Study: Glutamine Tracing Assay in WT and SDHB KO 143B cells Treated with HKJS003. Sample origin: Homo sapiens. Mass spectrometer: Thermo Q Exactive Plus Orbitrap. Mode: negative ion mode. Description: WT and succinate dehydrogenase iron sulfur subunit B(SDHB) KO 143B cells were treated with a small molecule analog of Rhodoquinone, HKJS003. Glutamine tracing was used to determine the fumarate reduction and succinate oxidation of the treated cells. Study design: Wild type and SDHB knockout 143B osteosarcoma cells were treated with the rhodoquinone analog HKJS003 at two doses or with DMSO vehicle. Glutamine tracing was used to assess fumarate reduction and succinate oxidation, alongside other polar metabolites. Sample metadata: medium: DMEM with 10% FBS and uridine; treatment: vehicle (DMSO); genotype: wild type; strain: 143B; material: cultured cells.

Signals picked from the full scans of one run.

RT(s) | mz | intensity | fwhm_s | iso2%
130 | 659.503 | 7.3e4 | 30 | -
130 | 621.306 | 7.2e4 | 10 | -
131 | 188.111 | 2.4e5 | 7 | -
131 | 117.020 | 2.1e5 | 7 | -
131 | 761.547 | 1.4e5 | 11 | -
131 | 187.073 | 1.3e5 | 14 | -
131 | 464.315 | 1.2e5 | 11 | -
131 | 170.046 | 1.2e5 | 7 | -
131 | 100.998 | 1.1e5 | 7 | -
131 | 169.123 | 1.1e5 | 55 | -
131 | 95.060 | 1.1e5 | 19 | -
131 | 187.081 | 9.3e4 | 6 | -
131 | 217.073 | 9.1e4 | 6 | -
131 | 122.071 | 8.9e4 | 9 | -
131 | 97.003 | 8.9e4 | 9 | -
131 | 121.059 | 8.9e4 | 7 | -
131 | 78.958 | 8.6e4 | 9 | -
131 | 238.074 | 7.9e4 | 10 | -
131 | 227.057 | 7.2e4 | 4 | -
131 | 220.084 | 7.2e4 | 4 | -
131 | 146.046 | 7.1e4 | 7 | -
131 | 599.322 | 4.2e5 | 9 | 9
131 | 236.078 | 2.7e5 | 7 | -
131 | 674.486 | 1.2e5 | 27 | -
131 | 523.288 | 1.0e5 | 11 | -
131 | 617.475 | 7.9e4 | 20 | -
132 | 763.563 | 5.0e5 | 17 | -
132 | 480.311 | 2.7e5 | 11 | -
132 | 747.567 | 1.3e5 | 17 | -
132 | 215.093 | 1.1e5 | 13 | -
132 | 95.979 | 1.0e5 | 27 | -
132 | 99.008 | 9.5e4 | 7 | -
132 | 172.051 | 9.3e4 | 16 | -
132 | 97.028 | 8.9e4 | 11 | -
132 | 153.066 | 8.6e4 | 7 | -
134 | 478.295 | 2.8e5 | 10 | -
134 | 329.191 | 2.0e5 | 7 | -
134 | 436.284 | 1.6e5 | 10 | -
134 | 71.013 | 9.8e4 | 42 | -
134 | 180.989 | 8.8e4 | 23 | -
134 | 153.091 | 8.1e4 | 20 | -
134 | 498.290 | 7.1e4 | 11 | -
134 | 437.268 | 1.3e5 | 11 | -
134 | 571.290 | 1.1e5 | 11 | -
135 | 117.033 | 5.0e5 | 7 | -
135 | 171.059 | 3.3e5 | 7 | -
135 | 117.019 | 3.2e5 | 6 | -
135 | 568.363 | 2.2e5 | 10 | -
135 | 193.048 | 2.2e5 | 7 | -
135 | 107.037 | 2.2e5 | 13 | -
135 | 74.004 | 1.7e5 | 9 | -
135 | 452.279 | 1.4e5 | 9 | -
135 | 149.009 | 1.2e5 | 7 | -
135 | 166.040 | 1.1e5 | 7 | -
135 | 182.963 | 1.1e5 | 113 | -
135 | 116.079 | 1.1e5 | 105 | -
135 | 221.104 | 7.3e4 | 6 | -
135 | 584.358 | 4.5e5 | 10 | 12
135 | 570.379 | 1.9e5 | 11 | 9
135 | 355.074 | 1.4e5 | 7 | -
135 | 433.017 | 1.1e5 | 10 | -
135 | 417.074 | 1.1e5 | 7 | -
137 | 396.087 | 3.2e5 | 9 | -
137 | 158.060 | 2.3e5 | 7 | -
137 | 566.347 | 2.3e5 | 7 | -
137 | 159.102 | 9.2e4 | 10 | -
137 | 541.335 | 8.7e4 | 11 | -
137 | 114.037 | 8.2e4 | 6 | -
137 | 409.237 | 3.2e5 | 10 | 12
138 | 435.252 | 2.8e5 | 11 | -
138 | 277.018 | 2.3e5 | 9 | -
138 | 135.011 | 8.1e4 | 13 | -
138 | 540.332 | 3.8e5 | 10 | -
138 | 494.326 | 1.3e5 | 10 | -
139 | 289.088 | 1.6e5 | 13 | -
139 | 554.311 | 1.3e5 | 9 | -
139 | 395.257 | 1.2e5 | 10 | -
139 | 121.003 | 1.2e5 | 14 | -
139 | 122.071 | 1.1e5 | 6 | -
139 | 832.607 | 1.0e5 | 6 | -
139 | 201.089 | 1.0e5 | 14 | -
139 | 147.055 | 9.8e4 | 6 | -
139 | 168.041 | 9.5e4 | 6 | -
141 | 187.006 | 3.8e5 | 9 | -
141 | 117.019 | 3.3e5 | 7 | -
141 | 106.048 | 1.4e5 | 7 | -
141 | 526.352 | 1.1e5 | 10 | 16
141 | 83.032 | 1.1e5 | 12 | -
141 | 102.018 | 1.1e5 | 6 | -
141 | 220.084 | 8.2e4 | 5 | -
141 | 107.060 | 7.9e4 | 7 | -
141 | 307.113 | 3.2e5 | 8 | 4
141 | 351.034 | 1.2e5 | 9 | -
142 | 188.035 | 1.2e5 | 7 | -
143 | 242.176 | 2.6e5 | 7 | -
143 | 528.295 | 9.3e4 | 9 | -
144 | 173.118 | 1.0e5 | 30 | -
144 | 225.007 | 1.2e5 | 7 | -
145 | 102.055 | 1.2e5 | 123 | -
145 | 448.307 | 6.9e4 | 7 | -
145 | 514.285 | 1.0e5 | 12 | -
147 | 207.012 | 4.3e5 | 7 | -
147 | 341.281 | 1.2e5 | 6 | -
148 | 255.114 | 2.7e5 | 6 | -
148 | 93.045 | 1.0e5 | 6 | -
148 | 160.087 | 8.0e4 | 6 | -
148 | 136.039 | 7.6e4 | 30 | -
150 | 117.020 | 4.0e5 | 7 | -
150 | 106.043 | 1.5e5 | 6 | -
150 | 136.014 | 1.3e5 | 20 | -
150 | 119.048 | 1.1e5 | 12 | -
150 | 222.078 | 1.1e5 | 26 | -
150 | 140.034 | 1.0e5 | 19 | -
150 | 164.065 | 9.5e4 | 6 | -
150 | 165.066 | 9.3e4 | 22 | -
150 | 238.128 | 8.7e4 | 10 | -
150 | 108.027 | 7.0e4 | 7 | -
150 | 96.976 | 6.9e4 | 9 | -
151 | 176.057 | 2.5e5 | 19 | -
151 | 213.963 | 2.5e5 | 9 | -
151 | 182.046 | 2.3e5 | 16 | -
151 | 193.073 | 2.1e5 | 17 | -
151 | 223.074 | 1.8e5 | 12 | -
151 | 154.086 | 1.7e5 | 32 | -
151 | 154.061 | 1.6e5 | 23 | -
151 | 189.041 | 1.4e5 | 9 | -
151 | 121.003 | 1.4e5 | 19 | -
151 | 133.065 | 1.1e5 | 123 | -
151 | 168.077 | 1.1e5 | 22 | -
151 | 153.066 | 1.1e5 | 7 | -
151 | 170.072 | 1.1e5 | 12 | -
151 | 181.051 | 1.1e5 | 10 | -
151 | 145.086 | 1.0e5 | 46 | -
151 | 227.068 | 1.0e5 | 16 | -
151 | 206.068 | 1.0e5 | 12 | -
151 | 176.065 | 9.8e4 | 9 | -
151 | 167.045 | 9.5e4 | 10 | -
151 | 226.084 | 9.1e4 | 6 | -
151 | 250.085 | 9.1e4 | 6 | -
151 | 151.039 | 8.8e4 | 10 | -
151 | 148.070 | 7.9e4 | 16 | -
151 | 238.073 | 7.6e4 | 7 | -
151 | 231.088 | 7.4e4 | 13 | -
151 | 309.102 | 1.8e5 | 5 | -
152 | 196.062 | 3.8e5 | 17 | -
152 | 147.030 | 3.5e5 | 17 | -
152 | 155.036 | 3.2e5 | 17 | -
152 | 203.105 | 2.6e5 | 6 | -
152 | 199.062 | 2.4e5 | 14 | -
152 | 172.051 | 1.7e5 | 17 | -
152 | 217.073 | 1.7e5 | 19 | -
152 | 131.043 | 1.6e5 | 25 | -
152 | 266.116 | 1.4e5 | 13 | -
152 | 187.073 | 1.4e5 | 17 | -
152 | 146.046 | 1.3e5 | 19 | -
152 | 199.081 | 1.2e5 | 9 | -
152 | 219.088 | 1.2e5 | 19 | -
152 | 123.066 | 1.1e5 | 14 | -
152 | 155.070 | 1.1e5 | 23 | -
152 | 149.071 | 1.1e5 | 17 | -
152 | 214.109 | 1.0e5 | 23 | -
152 | 188.082 | 1.0e5 | 7 | -
152 | 195.067 | 1.0e5 | 13 | -
152 | 192.077 | 9.5e4 | 14 | -
152 | 263.105 | 9.1e4 | 10 | -
152 | 163.050 | 8.4e4 | 10 | -
152 | 239.068 | 8.3e4 | 10 | -
152 | 213.149 | 8.2e4 | 27 | -
152 | 280.132 | 7.7e4 | 4 | -
152 | 190.081 | 7.2e4 | 6 | -
152 | 321.122 | 7.0e4 | 4 | -
153 | 257.116 | 1.4e5 | 20 | -
153 | 253.121 | 9.4e4 | 19 | -
153 | 231.100 | 8.0e4 | 26 | -
154 | 241.084 | 2.2e5 | 12 | -
154 | 158.054 | 2.1e5 | 20 | -
154 | 94.040 | 2.0e5 | 22 | -
154 | 229.084 | 2.0e5 | 14 | -
154 | 109.003 | 2.0e5 | 19 | -
154 | 118.004 | 1.9e5 | 17 | -
154 | 135.038 | 1.8e5 | 26 | -
154 | 119.035 | 1.6e5 | 13 | -
154 | 227.105 | 1.5e5 | 19 | -
154 | 168.041 | 1.4e5 | 22 | -
154 | 160.070 | 1.2e5 | 22 | -
154 | 226.109 | 1.2e5 | 12 | -
154 | 152.082 | 1.1e5 | 13 | -
154 | 180.033 | 1.1e5 | 17 | -
154 | 220.084 | 1.0e5 | 8 | -
154 | 134.054 | 1.0e5 | 22 | -
154 | 194.057 | 1.0e5 | 6 | -
154 | 294.111 | 8.5e4 | 10 | -
154 | 234.100 | 8.1e4 | 14 | -
154 | 128.071 | 7.9e4 | 7 | -
154 | 270.111 | 7.6e4 | 10 | -
155 | 83.032 | 1.0e5 | 13 | -
157 | 224.094 | 2.1e5 | 3 | -
157 | 226.073 | 1.9e5 | 4 | -
157 | 255.100 | 1.9e5 | 16 | -
157 | 232.084 | 1.5e5 | 4 | -
